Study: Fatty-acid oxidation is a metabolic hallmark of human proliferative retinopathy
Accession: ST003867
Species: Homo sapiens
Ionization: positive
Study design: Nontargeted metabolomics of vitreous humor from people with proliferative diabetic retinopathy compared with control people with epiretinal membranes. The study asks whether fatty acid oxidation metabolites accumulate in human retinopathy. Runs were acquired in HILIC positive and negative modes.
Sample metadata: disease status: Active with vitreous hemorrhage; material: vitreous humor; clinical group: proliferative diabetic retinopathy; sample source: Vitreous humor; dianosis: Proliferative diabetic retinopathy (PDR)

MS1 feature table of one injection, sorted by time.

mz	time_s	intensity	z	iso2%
113.964	304	8.6e5	-	-
154.990	304	6.3e5	-	-
174.953	304	5.4e5	-	-
180.990	304	4.2e5	-	-
131.930	304	3.9e5	-	-
89.507	304	3.3e5	-	-
181.988	304	3.2e5	-	-
97.969	304	2.6e5	-	-
213.983	304	2.2e5	-	-
109.022	304	1.8e5	-	-
287.889	304	1.6e5	-	-
109.522	304	1.3e5	-	-
214.084	304	2.5e5	-	-
269.101	304	1.6e5	-	-
136.062	305	6.6e5	1	-
77.039	305	1.4e5	-	-
177.066	305	3.4e5	-	-
173.081	305	1.3e5	-	-
371.101	308	1.4e5	-	-
193.097	308	5.6e5	1	-
273.048	308	2.1e5	-	-
320.096	308	1.4e5	-	-
234.085	308	1.2e5	-	-
436.309	308	1.1e5	2	-
150.076	309	8.7e5	-	-
451.164	309	3.3e5	1	-
298.115	309	2.4e5	-	-
183.113	309	2.1e5	-	-
113.964	309	9.9e5	-	-
138.995	309	9.2e5	-	-
154.990	309	6.4e5	-	-
212.074	309	4.3e5	-	-
131.930	309	4.2e5	-	-
214.084	309	2.8e5	-	-
440.340	309	2.6e5	2	-
139.963	309	2.4e5	-	-
133.927	309	1.4e5	-	-
287.889	309	1.4e5	-	-
173.081	309	1.1e5	-	-
318.887	309	1.1e5	-	-
216.085	310	1.5e6	-	-
166.072	310	2.3e5	-	-
150.076	311	1.1e6	1	-
110.522	311	1.7e5	-	-
98.512	311	1.6e6	-	-
172.956	311	1.3e6	-	-
159.969	311	5.0e5	-	-
174.953	311	3.9e5	-	-
109.032	311	3.6e5	-	-
433.332	311	3.2e5	2	-
111.020	311	2.7e5	-	-
140.962	311	1.9e5	-	-
89.507	311	1.6e5	-	-
143.959	311	1.5e5	-	-
140.996	312	1.6e5	-	-
227.175	312	1.3e5	-	-
352.232	312	1.8e5	-	-
233.063	313	9.3e5	-	-
247.079	313	1.8e5	-	-
141.102	313	1.4e5	-	-
189.073	313	1.2e5	-	-
116.071	313	6.7e5	-	-
149.092	313	2.4e5	-	-
173.081	313	1.2e5	-	-
215.064	314	2.2e5	-	-
483.376	314	1.6e5	2	-
132.065	314	1.3e5	-	-
146.980	315	1.7e6	-	-
138.995	315	1.2e6	-	-
113.964	315	1.1e6	-	-
154.990	315	8.0e5	-	-
159.969	315	6.9e5	-	-
131.930	315	6.2e5	-	-
174.953	315	6.1e5	-	-
180.990	315	4.8e5	-	-
159.030	315	4.3e5	-	-
139.988	315	3.8e5	-	-
139.963	315	3.4e5	-	-
111.020	315	3.3e5	-	-
97.969	315	2.8e5	-	-
89.507	315	2.8e5	-	-
186.981	315	2.7e5	-	-
103.956	315	2.0e5	-	-
203.931	315	1.9e5	-	-
109.022	315	1.8e5	-	-
183.986	315	1.7e5	-	-
224.012	315	1.7e5	-	-
133.927	315	1.6e5	-	-
97.514	315	1.6e5	-	-
205.928	315	1.4e5	-	-
145.985	315	1.4e5	-	-
112.018	315	1.4e5	-	-
214.085	315	2.4e5	-	-
271.092	316	7.5e5	1	-
139.050	316	2.6e5	-	-
201.984	316	5.8e5	-	-
293.074	316	1.9e5	-	-
283.175	317	1.4e6	1	-
190.050	317	5.5e5	-	-
419.316	317	1.2e5	2	-
